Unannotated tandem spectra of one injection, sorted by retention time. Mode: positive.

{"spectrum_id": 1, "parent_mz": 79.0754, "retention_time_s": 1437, "masses": [61.011, 62.019, 63.998], "heights": [3435, 860, 10000]}

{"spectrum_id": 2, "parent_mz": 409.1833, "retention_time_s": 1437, "masses": [54.891, 69.070, 86.900, 90.977, 108.948, 158.964, 160.831, 193.893, 204.957, 280.802, 341.116, 409.183], "heights": [175, 233, 202, 2273, 185, 350, 182, 218, 437, 187, 2467, 10000]}

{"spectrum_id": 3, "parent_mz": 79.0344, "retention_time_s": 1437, "masses": [61.011, 62.019, 63.998], "heights": [3432, 823, 10000]}

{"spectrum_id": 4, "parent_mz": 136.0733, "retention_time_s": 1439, "masses": [70.015, 136.076], "heights": [1835, 10000]}

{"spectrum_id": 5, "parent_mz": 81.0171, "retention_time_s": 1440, "masses": [63.007, 64.014, 65.994, 81.017], "heights": [2070, 490, 6157, 10000]}

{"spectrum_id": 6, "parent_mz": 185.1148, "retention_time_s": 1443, "masses": [139.009, 139.042, 157.101, 161.946, 185.115], "heights": [1023, 1089, 652, 537, 10000]}

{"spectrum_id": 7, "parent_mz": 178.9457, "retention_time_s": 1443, "masses": [62.982, 137.012, 146.996, 148.935, 151.028, 155.023, 165.007, 169.038, 178.946], "heights": [380, 2479, 828, 7598, 723, 1179, 7866, 422, 10000]}

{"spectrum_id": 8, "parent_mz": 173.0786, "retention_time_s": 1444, "masses": [116.966, 130.982, 144.998, 156.998, 159.013, 173.079], "heights": [532, 982, 873, 684, 10000, 4810]}

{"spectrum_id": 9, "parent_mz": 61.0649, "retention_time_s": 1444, "masses": [61.011, 61.040, 61.065, 61.084], "heights": [4199, 428, 10000, 4185]}

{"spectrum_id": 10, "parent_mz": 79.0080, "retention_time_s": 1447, "masses": [61.011, 62.019, 63.998], "heights": [3425, 846, 10000]}

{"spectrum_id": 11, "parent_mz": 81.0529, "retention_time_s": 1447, "masses": [63.007, 64.014, 65.994, 81.053], "heights": [3530, 811, 10000, 5750]}

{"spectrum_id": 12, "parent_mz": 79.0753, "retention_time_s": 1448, "masses": [61.011, 62.019, 63.998], "heights": [3401, 855, 10000]}

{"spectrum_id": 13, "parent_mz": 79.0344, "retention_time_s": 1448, "masses": [61.011, 62.019, 63.998], "heights": [3371, 856, 10000]}

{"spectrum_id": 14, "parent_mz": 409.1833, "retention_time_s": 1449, "masses": [81.070, 90.977, 150.855, 158.964, 193.094, 204.957, 273.181, 319.853, 341.116, 409.183], "heights": [274, 2028, 219, 385, 208, 407, 355, 221, 3127, 10000]}

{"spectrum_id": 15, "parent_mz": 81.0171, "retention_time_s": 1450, "masses": [63.007, 64.014, 65.994, 81.017], "heights": [2186, 519, 6260, 10000]}

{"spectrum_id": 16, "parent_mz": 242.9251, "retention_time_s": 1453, "masses": [85.900, 89.870, 94.121, 105.034, 106.951, 161.143, 180.064, 195.833], "heights": [1590, 2137, 1584, 2743, 10000, 1621, 2407, 1751]}

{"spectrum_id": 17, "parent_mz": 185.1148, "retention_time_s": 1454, "masses": [79.067, 129.018, 129.069, 139.009, 139.043, 156.946, 157.020, 157.102, 185.115], "heights": [454, 517, 475, 569, 426, 585, 538, 707, 10000]}

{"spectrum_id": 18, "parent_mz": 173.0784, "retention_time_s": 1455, "masses": [116.966, 130.982, 144.998, 156.998, 159.013, 173.079], "heights": [568, 970, 988, 754, 10000, 5762]}

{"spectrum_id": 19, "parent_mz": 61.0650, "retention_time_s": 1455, "masses": [61.011, 61.040, 61.065, 61.084], "heights": [4377, 425, 10000, 4421]}

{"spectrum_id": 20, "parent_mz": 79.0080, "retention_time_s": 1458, "masses": [61.011, 62.019, 63.998], "heights": [3379, 830, 10000]}

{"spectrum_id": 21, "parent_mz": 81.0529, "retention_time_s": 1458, "masses": [63.007, 64.014, 65.994, 81.053], "heights": [3489, 828, 10000, 5848]}

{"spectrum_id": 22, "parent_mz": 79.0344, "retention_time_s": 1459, "masses": [61.011, 62.019, 63.998], "heights": [3443, 854, 10000]}

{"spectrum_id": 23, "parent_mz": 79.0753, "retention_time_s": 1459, "masses": [61.011, 62.019, 63.998], "heights": [3371, 848, 10000]}

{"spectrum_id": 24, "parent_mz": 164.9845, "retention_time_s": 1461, "masses": [86.993, 101.009, 105.003, 119.019, 133.035, 137.030, 151.045], "heights": [580, 1257, 1273, 10000, 3201, 2883, 991]}

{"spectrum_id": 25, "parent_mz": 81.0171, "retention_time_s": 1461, "masses": [63.007, 64.014, 65.994, 81.017], "heights": [2158, 547, 6133, 10000]}

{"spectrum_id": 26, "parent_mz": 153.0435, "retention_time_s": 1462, "masses": [88.953, 93.022, 104.948, 106.964, 107.037, 116.948, 118.964, 120.980, 122.959, 124.975, 125.039, 125.048, 134.959, 136.975], "heights": [514, 823, 6841, 10000, 635, 629, 2338, 4783, 1678, 690, 690, 436, 993, 839]}

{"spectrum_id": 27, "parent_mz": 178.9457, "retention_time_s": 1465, "masses": [137.012, 146.996, 148.935, 151.028, 155.022, 165.007, 169.038, 178.946], "heights": [2996, 1017, 6514, 878, 1737, 10000, 532, 8696]}

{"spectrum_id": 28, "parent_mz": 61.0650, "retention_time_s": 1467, "masses": [61.011, 61.040, 61.065, 61.084], "heights": [5010, 404, 10000, 3474]}

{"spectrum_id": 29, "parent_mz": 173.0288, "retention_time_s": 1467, "masses": [116.966, 130.982, 144.998, 156.998, 159.013, 173.029], "heights": [459, 897, 1056, 526, 10000, 2465]}

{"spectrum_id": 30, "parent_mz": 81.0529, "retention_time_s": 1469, "masses": [63.007, 64.014, 65.994, 81.053], "heights": [3395, 873, 10000, 5641]}

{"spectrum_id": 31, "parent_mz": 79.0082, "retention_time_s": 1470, "masses": [61.011, 62.019, 63.998], "heights": [3455, 860, 10000]}

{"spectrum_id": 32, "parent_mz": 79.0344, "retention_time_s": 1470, "masses": [61.011, 62.019, 63.998], "heights": [3383, 821, 10000]}

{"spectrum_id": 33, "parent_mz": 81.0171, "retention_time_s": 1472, "masses": [63.007, 64.014, 65.994, 81.017], "heights": [2212, 475, 6055, 10000]}

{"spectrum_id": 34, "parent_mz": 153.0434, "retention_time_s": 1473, "masses": [56.965, 70.981, 88.953, 88.991, 93.022, 104.948, 106.964, 107.037, 116.948, 118.964, 120.980, 122.959, 124.974, 125.039, 134.959, 136.974, 138.990], "heights": [1383, 941, 3345, 573, 524, 5918, 10000, 477, 618, 2096, 5068, 1554, 729, 1333, 940, 777, 457]}

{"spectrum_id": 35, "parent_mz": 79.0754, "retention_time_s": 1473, "masses": [61.011, 62.019, 63.998], "heights": [3363, 881, 10000]}

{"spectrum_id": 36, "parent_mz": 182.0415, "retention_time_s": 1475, "masses": [84.960, 85.963, 102.970, 103.974, 116.986, 117.990, 134.996, 150.027], "heights": [10000, 3274, 874, 765, 849, 581, 988, 602]}

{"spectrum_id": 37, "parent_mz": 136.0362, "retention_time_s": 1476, "masses": [71.952, 77.951, 91.054], "heights": [10000, 918, 1066]}

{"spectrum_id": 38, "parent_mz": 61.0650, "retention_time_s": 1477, "masses": [61.011, 61.040, 61.065, 61.084], "heights": [3606, 362, 10000, 1924]}

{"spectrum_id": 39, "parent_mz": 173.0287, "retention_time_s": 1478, "masses": [116.966, 130.982, 144.998, 156.998, 159.013, 173.029], "heights": [617, 965, 1155, 619, 10000, 2803]}

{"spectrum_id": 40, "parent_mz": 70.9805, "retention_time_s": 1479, "masses": [54.580, 56.965, 59.982, 68.811, 70.981], "heights": [494, 10000, 448, 477, 6313]}

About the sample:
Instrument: Q Exactive HF
Run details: extract: solid-phase extraction (HLB disk), acetonitrile/water 10:90; method: LC-HRMS Q Exactive HF, positive mode; material: river surface water; setting: river, Luxembourg monitoring
Dataset: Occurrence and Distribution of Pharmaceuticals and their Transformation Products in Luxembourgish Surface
